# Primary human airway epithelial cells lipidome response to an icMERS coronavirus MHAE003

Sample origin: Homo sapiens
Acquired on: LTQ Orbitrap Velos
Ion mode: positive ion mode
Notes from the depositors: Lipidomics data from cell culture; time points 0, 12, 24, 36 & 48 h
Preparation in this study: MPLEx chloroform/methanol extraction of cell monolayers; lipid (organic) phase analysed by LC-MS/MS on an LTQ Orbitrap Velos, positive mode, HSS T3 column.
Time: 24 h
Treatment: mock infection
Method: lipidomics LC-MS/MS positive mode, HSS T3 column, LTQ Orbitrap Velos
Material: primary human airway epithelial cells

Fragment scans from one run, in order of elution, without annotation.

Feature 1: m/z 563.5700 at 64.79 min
125.0936 4
137.1702 3
293.2404 3
295.3014 4
487.6924 4
489.6944 4
505.7235 15
513.6853 5
521.7674 7
527.7759 33
531.8221 3
544.7774 19
545.7391 100
546.7220 10

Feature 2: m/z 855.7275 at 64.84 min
184.0943 38
630.5017 2
713.9437 7
714.8972 100
715.7168 4
742.0243 2
742.9086 18
743.9742 12
796.2235 5
796.9032 29
797.8984 3
837.3203 5
838.0271 32
839.1302 3

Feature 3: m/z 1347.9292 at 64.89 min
464.6900 35
658.8639 34
743.8724 56
761.8918 39
772.6704 37
787.6667 35
825.5714 36
1070.0826 42
1079.8114 49
1134.2485 39
1288.5023 78
1329.6348 43
1330.3199 100
1339.9113 41

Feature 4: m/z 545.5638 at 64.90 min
137.1607 3
163.1869 3
167.1598 12
177.1793 4
191.2185 16
205.2478 3
233.2655 4
461.7093 3
487.7351 11
489.5844 6
501.6854 3
526.7847 6
527.7196 100
528.6403 7

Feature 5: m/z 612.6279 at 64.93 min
355.2342 26
356.3376 21
357.2508 43
426.6591 10
524.7183 11
529.7809 7
552.7598 10
556.7675 12
576.7914 8
577.8585 12
579.0259 9
593.8344 20
594.7905 100
595.7656 27

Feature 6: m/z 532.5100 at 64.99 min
163.1638 100
163.9791 5
434.6935 8
448.7355 4
462.6919 6
472.6703 10
474.7212 11
487.7487 4
490.7415 5
500.7865 20
504.7134 5
513.7476 15
514.7181 97
515.6937 23

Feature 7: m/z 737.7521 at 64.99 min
551.7684 9
608.1187 5
615.7929 5
624.9767 9
677.8600 8
679.9705 16
681.7463 88
682.5911 5
692.0107 5
702.8229 18
705.9010 5
719.0068 15
719.9247 100
720.8813 26

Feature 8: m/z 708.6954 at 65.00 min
429.2548 3
443.2690 3
457.2856 4
471.3015 5
485.3176 7
499.3324 6
513.3490 5
527.3632 6
541.3796 12
555.3948 3
569.4109 4
583.4257 3
597.4428 100
653.5046 82

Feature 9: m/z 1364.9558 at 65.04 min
487.6872 49
680.7109 27
777.8356 24
880.1079 30
939.0759 33
1040.0232 58
1098.4740 45
1128.3726 40
1158.1620 25
1245.2401 74
1311.0803 26
1326.4923 50
1347.0559 100
1347.7428 27

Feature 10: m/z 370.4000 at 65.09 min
85.0822 5
153.0854 8
217.1252 68
233.7631 7
286.9840 6
295.3391 19
301.1722 11
312.3712 12
324.6748 67
329.2171 72
341.7487 6
353.2156 100
354.3953 6
356.1054 8

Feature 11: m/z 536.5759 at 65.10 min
281.1975 11
438.6515 29
503.2853 18
517.7149 14
518.9914 100
519.8486 8

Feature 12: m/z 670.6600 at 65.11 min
454.6864 3
455.6845 6
483.7538 4
497.7383 5
595.8417 3
609.9090 6
623.9158 6
624.9603 3
633.9150 5
634.9025 5
651.0633 3
651.9689 100
652.9000 90
653.9812 3

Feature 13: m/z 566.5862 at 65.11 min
95.0855 3
109.1010 3
239.2368 2
267.2680 100
282.3152 7
295.2991 3
300.3258 11
310.3099 2
328.3572 3
537.5793 9
538.5842 4
548.5753 14
566.5790 53

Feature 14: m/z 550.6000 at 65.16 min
301.0804 25
452.7256 22
531.6937 34
532.7448 100
533.6781 16

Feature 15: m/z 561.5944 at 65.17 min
123.1336 5
165.1743 4
323.4009 3
487.6640 3
501.7154 3
503.6678 7
504.7319 3
505.7196 5
515.7539 4
519.6946 5
525.6962 8
542.7751 14
543.7599 100
544.7333 8

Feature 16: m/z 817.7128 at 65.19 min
184.1390 100
185.1363 16
632.8572 3
633.8060 30
677.8895 2
800.1179 2
800.9474 20

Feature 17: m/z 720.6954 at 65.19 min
95.0854 3
184.0731 100
185.0764 2
702.6711 2

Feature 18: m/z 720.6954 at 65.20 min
184.0904 25
450.2980 9
451.4185 11
577.6288 8
579.6655 17
633.8833 11
644.9172 10
662.9039 27
684.9634 8
685.9324 16
701.8914 26
702.8920 100
703.8820 32
705.8334 8

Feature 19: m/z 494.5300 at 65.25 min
439.2722 100
475.6855 82

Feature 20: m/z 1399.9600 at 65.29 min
548.8362 27
549.7445 24
550.7579 39
576.8266 24
578.7806 14
822.7131 49
823.7134 100
824.8119 43
825.7020 51
849.7183 18
850.8636 62
851.8510 81
852.7703 65
853.8993 45

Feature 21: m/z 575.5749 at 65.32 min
135.1166 9
219.2546 8
237.2724 37
247.2913 11
265.3125 47
295.3386 9
321.3671 13
449.5297 8
501.7669 19
517.6794 9
519.6675 10
539.7829 10
556.7388 10
557.7207 100

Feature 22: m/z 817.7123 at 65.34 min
184.2100 100
632.8424 18
676.8685 11
800.0234 22

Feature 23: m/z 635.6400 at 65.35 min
97.1009 43
106.0492 30
107.1176 28
109.1004 68
147.1168 31
365.9981 29
366.3373 82
394.9889 32
516.5922 35
579.5159 100
586.9283 37
617.6312 38
621.0361 30
626.8094 42

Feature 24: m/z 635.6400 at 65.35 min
383.6771 8
481.4392 3
575.8432 7
577.7921 8
578.8534 7
579.7614 35
589.8912 11
590.9209 5
599.8376 8
601.8551 3
607.8505 8
616.9175 6
617.8187 100
618.8986 30

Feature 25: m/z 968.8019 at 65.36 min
282.3122 22
310.3767 100
561.7804 10
575.7518 9
603.7581 12
630.6895 15
855.9523 10
857.0092 14
908.2418 10
909.1128 8
911.0696 14
950.3108 26
951.1127 58
952.1129 10

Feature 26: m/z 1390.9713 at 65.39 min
425.6970 25
460.0317 21
498.0450 27
782.6141 21
791.4363 24
858.7845 25
1018.9871 21
1023.9746 100
1130.1903 22
1182.3557 92
1248.7933 22
1338.9218 93
1341.0654 36
1373.6168 93

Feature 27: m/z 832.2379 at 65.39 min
149.0449 32
167.0555 12
184.0734 25
221.0844 36
225.0430 19
239.0950 24
281.0511 26
285.0096 24
299.0618 48
341.0179 11
344.9764 10
355.0702 100
359.0286 30
415.0365 24

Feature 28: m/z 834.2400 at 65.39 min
149.0448 55
167.0553 20
221.0841 54
225.0428 36
239.0946 39
281.0510 33
285.0094 30
299.0614 67
300.0616 22
301.0586 27
355.0696 100
356.0700 52
357.0670 71
359.0279 32

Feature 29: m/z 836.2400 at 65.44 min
149.0446 56
221.0842 42
223.0805 27
225.0426 27
239.0947 30
285.0086 25
299.0610 39
301.0583 37
355.0699 49
356.0700 46
357.0669 100
358.0668 34
359.0632 27
361.0255 29

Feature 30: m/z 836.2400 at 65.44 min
281.1717 15
283.1656 26
355.2606 50
356.2471 46
357.2457 100
358.2757 39
359.2884 31
431.2677 11
505.3022 14
506.3817 12
507.3260 14
776.9294 11
779.9495 11
792.9785 12

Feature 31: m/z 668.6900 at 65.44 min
410.6545 4
436.6893 5
482.7105 12
496.6627 3
510.7050 4
594.8217 3
607.8411 3
608.8309 5
622.8970 6
632.9080 4
634.8954 5
649.9464 5
650.8826 100
651.8778 3

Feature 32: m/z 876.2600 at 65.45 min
575.7745 22
601.8524 50
602.8304 27
603.8958 18
690.9631 32
691.8900 37
736.0608 36
816.1777 38
817.1228 18
820.0039 35
833.9235 40
841.0842 19
858.0621 100
859.1608 48

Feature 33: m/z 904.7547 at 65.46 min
100.1123 4
109.1012 4
113.1072 3
121.1016 4
123.1173 4
124.1116 4
154.9025 3
184.0734 100
188.8521 3
255.7313 3
312.0791 3
385.2042 4
555.8430 3
749.6714 3

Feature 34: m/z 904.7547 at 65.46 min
575.7300 26
605.6462 23
613.5927 14
631.7729 16
842.0577 12
845.0425 11
847.1256 12
852.0884 30
853.9431 80
869.9225 100
870.9991 11
886.1552 29
887.0552 78
888.0604 33

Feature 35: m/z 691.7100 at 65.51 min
156.1876 9
497.7579 11
521.7668 10
536.8153 14
577.7611 7
631.8971 7
633.7952 91
635.6881 53
645.9149 7
646.9158 7
655.9838 14
672.8896 35
673.8442 100
674.8463 43

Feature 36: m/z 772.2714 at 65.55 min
149.0447 61
167.0553 22
184.0731 23
209.0110 4
221.0841 100
225.0427 86
227.0218 5
239.0946 65
281.0509 28
295.1027 30
299.0613 55
313.1133 6
355.0697 12
369.1212 12

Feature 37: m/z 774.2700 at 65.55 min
149.0447 79
167.0553 28
184.0732 67
221.0841 86
222.0844 23
223.0807 24
225.0428 100
226.0428 23
227.0383 22
239.0946 55
240.0948 17
281.0505 25
299.0614 42
301.0584 18

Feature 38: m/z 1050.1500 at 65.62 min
524.5765 51
525.5803 100
526.5836 49

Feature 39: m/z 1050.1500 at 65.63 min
524.8135 62
525.7812 100
526.7704 45

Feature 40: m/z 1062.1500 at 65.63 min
431.4371 4
505.6546 4
510.8446 5
524.7623 100
525.7704 61
526.7699 23
536.8330 12
537.8588 28
538.7630 73
552.8486 5
557.7185 4
1030.0846 13
1044.1545 8
1045.3151 5

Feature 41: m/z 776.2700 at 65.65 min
149.0446 88
151.0415 30
167.0553 30
184.0730 100
221.0838 85
222.0844 48
223.0804 73
225.0428 82
226.0429 39
227.0392 51
239.0943 64
241.0911 42
299.0615 30
301.0574 39

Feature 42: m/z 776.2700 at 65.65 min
221.1762 52
222.1248 45
223.1141 44
295.2338 36
296.2230 34
297.2166 68
369.2284 36
370.2274 36
371.2642 69
372.2021 26
373.2236 27
719.7832 62
758.0264 47
759.2760 100

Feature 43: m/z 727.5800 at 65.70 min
147.1169 2
189.1640 2
235.0518 4
291.1143 33
347.1772 100
385.2294 8
403.2398 16
441.2914 23
597.4421 2

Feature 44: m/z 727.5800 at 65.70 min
347.2854 11
403.3724 21
409.4264 4
459.4538 16
465.4893 5
521.6822 6
615.6530 6
671.7084 100
672.6956 2
708.8899 3
709.8816 6

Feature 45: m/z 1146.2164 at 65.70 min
170.0136 3
172.8994 2
267.2678 16
292.3613 3
298.3118 2
302.0203 2
323.3302 21
410.8834 2
420.7658 2
524.5759 52
592.6363 3
622.6489 100
671.4532 3
964.8967 2

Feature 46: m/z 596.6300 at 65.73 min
269.2841 6
341.1010 23
521.7631 4
538.7468 7
543.9049 5
560.7916 19
561.7930 13
577.8510 14
578.8036 100
579.7722 39

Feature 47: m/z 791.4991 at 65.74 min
322.1172 47
435.7376 98
606.8956 26
607.7886 100
651.8491 17
668.8611 40
732.9532 15
733.9377 16
735.7618 15
736.8651 31
749.5782 23
773.9609 36
774.9169 87
775.7036 67

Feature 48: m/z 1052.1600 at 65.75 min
268.3000 8
269.3030 10
270.3063 5
296.3309 6
297.3343 11
298.3377 6
507.5716 3
508.5717 5
509.5765 3
524.5760 17
525.5800 72
526.5833 100
527.5861 65
528.5888 16

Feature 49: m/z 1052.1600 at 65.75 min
524.8229 23
525.8553 79
526.8132 100
527.7827 55
528.8011 14

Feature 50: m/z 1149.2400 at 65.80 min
524.8433 12
525.7234 10
622.8897 5
623.8810 17
624.8597 99
625.8770 100
626.6304 3

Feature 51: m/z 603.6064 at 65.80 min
463.6535 9
477.6511 10
491.7366 9
501.6920 4
505.7007 9
519.7030 12
533.7353 7
545.8221 5
547.8227 9
557.7480 4
567.7681 11
584.8250 6
585.8296 100
586.7872 6

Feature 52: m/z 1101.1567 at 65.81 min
471.5625 14
472.5435 5
473.5109 6
524.7437 23
525.6812 8
526.5378 6
527.6606 8
540.6515 10
541.5845 8
552.6603 7
578.8383 100
763.5912 7
1070.1746 12
1084.2216 34

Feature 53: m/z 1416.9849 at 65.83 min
788.9589 41
814.8861 54
842.3259 93
849.8384 48
851.8738 60
857.8241 40
868.5814 67
877.8508 61
978.9650 100
1079.0797 60
1122.5409 57
1295.5063 55
1395.6504 57
1399.7662 43

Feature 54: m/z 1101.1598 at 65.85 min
471.5283 28
499.5030 64
524.6433 57
525.7736 49
526.7629 22
540.5394 63
541.6024 18
542.5566 18
576.8417 40
577.7407 36
1043.1755 17
1052.4840 35
1083.2295 100
1084.1919 30

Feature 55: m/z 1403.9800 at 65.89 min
309.3527 49
643.8601 31
657.1025 28
696.9976 27
801.7968 31
817.7529 31
827.9707 33
843.9646 46
880.1483 59
1033.2351 31
1113.2395 27
1314.7405 28
1370.4309 28
1386.3003 100

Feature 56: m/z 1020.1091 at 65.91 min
240.2684 4
268.2998 16
296.3309 13
478.5341 4
496.5451 98
506.5654 4
524.5762 100

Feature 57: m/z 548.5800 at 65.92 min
464.6585 4
490.7615 4
520.8428 8
529.7719 15
530.7665 100
531.7139 7

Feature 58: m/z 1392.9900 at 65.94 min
607.5983 27
746.8383 34
751.4614 30
762.7070 38
817.5677 51
869.8865 33
912.0034 39
958.3282 59
1146.8560 27
1183.6359 48
1287.3271 35
1335.1644 32
1355.2545 38
1375.3867 100

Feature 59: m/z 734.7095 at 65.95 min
184.1144 85
437.5204 21
491.6812 15
519.5802 31
547.7086 12
608.7233 13
658.9498 21
676.7914 50
677.8250 12
699.0358 19
699.9242 24
715.9683 42
716.9373 100
717.9043 70

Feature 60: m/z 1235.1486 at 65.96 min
524.8152 18
604.7765 25
605.6005 43
607.6842 14
631.8060 27
632.7355 24
655.7626 19
710.0953 25
710.9954 90
712.0286 46
995.1150 17
1123.4265 22
1217.2815 100
1218.2096 15

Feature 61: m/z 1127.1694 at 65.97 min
500.7004 18
524.6498 25
525.7849 39
526.7581 25
539.5187 18
540.5117 94
568.6843 31
601.8087 18
602.8706 72
603.8635 31
629.8466 16
861.0710 17
1092.1160 18
1109.3328 100

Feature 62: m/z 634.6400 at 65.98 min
95.0855 3
252.2683 10
253.2718 12
264.2685 73
265.2719 100
266.2751 34
268.2997 18
282.2790 18
283.2824 23
284.2851 7
293.3031 5
592.6391 6
616.6357 15
634.6363 24

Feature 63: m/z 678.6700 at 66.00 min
577.7760 2
578.8546 3
590.8024 2
618.8023 3
620.8423 21
621.6842 3
622.6024 5
633.0159 2
642.9764 4
643.8771 3
659.8725 15
660.8699 100
661.8144 16

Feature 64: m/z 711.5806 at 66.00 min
543.3961 10
598.4422 2
599.4587 100
654.5078 6
655.5203 38
711.5814 5

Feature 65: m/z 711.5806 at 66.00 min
599.6970 10
654.9337 18
655.7549 100
656.4745 7
692.9270 2
693.9061 3

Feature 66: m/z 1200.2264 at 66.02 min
596.7483 10
597.8284 20
613.7371 16
614.7866 8
622.7700 14
623.7054 12
625.7164 8
638.7686 8
639.7324 100
677.0400 27
905.1476 7
1039.2747 8
1100.3014 7
1182.4167 31

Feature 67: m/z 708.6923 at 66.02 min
439.5244 49
519.6146 11
536.7568 16
537.7629 21
621.9244 11
632.9484 16
650.9034 46
651.7040 74
652.6959 72
663.7125 13
673.8903 11
689.9188 29
690.9043 100
691.9449 48

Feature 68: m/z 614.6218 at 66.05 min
206.2102 3
265.0579 100
266.1808 5
369.7516 2
392.6501 22
415.4192 2
497.8660 4
502.7434 3
558.9281 2
579.1206 3
595.8446 12
596.8288 16
597.7198 8

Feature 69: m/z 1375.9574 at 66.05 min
550.7438 59
702.6722 69
792.8556 88
802.9714 50
815.8538 65
897.1201 49
1127.5970 44
1182.3907 45
1264.8718 43
1268.5757 64
1304.5380 55
1358.5431 59
1359.5487 100
1364.8618 48

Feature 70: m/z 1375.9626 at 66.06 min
634.6594 32
755.0562 40
766.0069 43
773.5787 33
774.9014 44
788.7780 39
789.9291 43
878.3600 36
1064.4534 42
1141.2552 38
1253.7434 49
1320.0693 37
1358.6222 100
1359.9791 34

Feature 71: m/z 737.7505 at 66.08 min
624.9789 5
625.9448 8
636.9346 4
674.9352 6
676.9550 7
677.9436 7
679.9653 21
681.7388 86
701.8763 8
702.9327 18
706.0123 6
718.9868 12
719.9218 100
720.8601 28

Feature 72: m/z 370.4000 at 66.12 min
85.1217 24
134.1695 16
175.0653 13
176.1537 16
195.2284 43
229.2173 13
230.2866 11
245.1056 20
262.3270 11
295.2340 11
311.3449 19
313.3847 17
329.1667 100
355.7719 26

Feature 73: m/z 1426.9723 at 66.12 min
575.7856 15
576.8128 35
577.7419 30
578.7731 19
823.7700 6
824.8391 9
849.7084 20
850.7373 55
851.7722 100
852.7468 74
853.7173 28
878.8739 5
879.8318 7
880.8713 7

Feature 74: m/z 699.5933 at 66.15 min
357.3694 44
358.1161 2
375.3911 16
385.4455 2
429.4446 100
430.0646 4
680.9506 13
681.7935 49

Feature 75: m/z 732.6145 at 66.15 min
97.1011 3
102.9848 26
111.1168 2
120.9953 100
184.0731 34
193.0162 17
211.0269 2

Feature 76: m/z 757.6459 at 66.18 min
626.9874 10
640.9741 10
644.8020 10
645.7469 10
697.8667 8
698.8376 4
699.8436 77
701.8815 9
711.9752 7
712.8071 12
722.0665 6
738.9529 10
739.9298 100
740.9119 8

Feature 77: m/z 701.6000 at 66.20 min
357.4125 33
358.4187 44
359.4170 25
375.4554 11
376.4427 14
377.4521 7
385.4737 3
386.4484 3
429.4756 58
430.4788 100
431.4517 58
681.7778 5
682.8235 67
683.8119 62

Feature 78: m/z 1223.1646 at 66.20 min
524.7735 12
525.8326 13
526.8394 22
596.7899 7
612.7291 6
617.6489 6
620.6095 8
679.9301 5
690.7252 5
696.9445 20
697.8953 100
699.0681 88
699.9471 59
1205.3253 12

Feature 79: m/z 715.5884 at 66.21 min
193.0366 11
211.1309 11
251.2456 4
373.3095 59
444.0043 3
445.3687 40
446.3768 4
463.4472 100
464.0894 4
657.8539 3
658.7810 6
659.7577 4
696.9115 7
697.9191 19

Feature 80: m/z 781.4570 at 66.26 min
340.1584 35
340.9819 2
406.4940 11
408.7694 3
651.0271 3
693.8939 4
694.7737 9
707.8888 5
723.9801 3
725.0021 3
725.8685 32
746.9529 4
763.3735 25
764.4432 100

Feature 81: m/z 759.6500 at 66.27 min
184.1057 21
281.2200 6
503.4504 5
504.4369 8
531.6082 5
699.8586 7
700.8466 8
701.9386 18
703.7738 7
723.0002 5
724.0593 9
740.9465 16
741.9996 100
742.9257 6

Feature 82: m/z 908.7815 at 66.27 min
210.1863 30
524.7562 60
525.7561 31
551.7084 17
589.7294 21
753.8698 17
776.9275 11
830.0382 15
856.0576 13
857.9734 62
873.9874 41
890.2179 27
891.0872 100
891.9354 23

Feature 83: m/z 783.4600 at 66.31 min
167.2010 8
340.1337 23
341.1003 24
342.1765 25
392.4637 9
723.6385 33
724.8553 15
725.9663 16
726.8357 35
727.8513 12
740.3328 7
764.9276 62
765.9628 100
766.7554 61

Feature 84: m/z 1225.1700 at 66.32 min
498.6972 24
586.6078 21
596.6941 19
603.9430 20
615.7489 25
621.7249 100
625.7965 19
637.5995 19
638.8435 37
649.7632 25
700.5306 21
1042.7316 18
1165.3479 30
1207.5094 78

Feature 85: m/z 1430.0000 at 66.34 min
576.8645 56
607.7294 58
629.7941 88
679.9061 71
809.8142 58
827.6072 93
851.7854 56
852.6260 69
1164.1134 90
1219.1289 55
1317.6953 82
1398.4204 100
1412.7017 58
1421.4229 94

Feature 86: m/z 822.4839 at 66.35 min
497.4955 11
548.7180 18
550.9003 20
567.2410 12
681.6927 15
707.0302 13
763.8717 16
764.8931 24
766.0106 9
766.8893 24
792.0591 13
804.0635 45
805.0760 100
805.9764 16

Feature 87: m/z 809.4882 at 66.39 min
419.4896 13
524.9154 14
553.5764 15
697.8883 13
749.8091 18
750.8031 34
752.0073 12
753.2303 19
753.8604 90
766.8765 11
773.9874 16
791.1895 66
792.0258 100
792.8226 14

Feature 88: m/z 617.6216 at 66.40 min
295.3547 10
309.3339 11
323.3658 14
337.4024 9
351.4282 11
365.4502 12
393.4629 12
407.4924 11
421.4991 10
435.5153 10
491.5651 12
561.7739 13
581.7903 11
599.7819 100

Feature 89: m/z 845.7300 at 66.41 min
184.1538 100
185.1885 21
186.0961 5
589.7155 5
659.9355 4
660.9069 29
733.1570 2
786.1128 4
788.0497 3
790.2037 2
810.1858 4
827.0779 12
828.1050 50
829.1066 4

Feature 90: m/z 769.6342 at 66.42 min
624.9095 11
628.7703 16
652.9269 10
671.7994 5
709.8990 5
710.7776 7
711.8683 17
712.7675 15
713.7759 20
723.9299 7
737.9512 5
750.9556 34
751.9373 100
752.9893 11

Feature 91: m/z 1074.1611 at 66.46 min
268.2997 10
294.3151 9
296.3308 19
300.3260 2
506.5651 5
524.5760 96
532.5806 7
550.5915 100
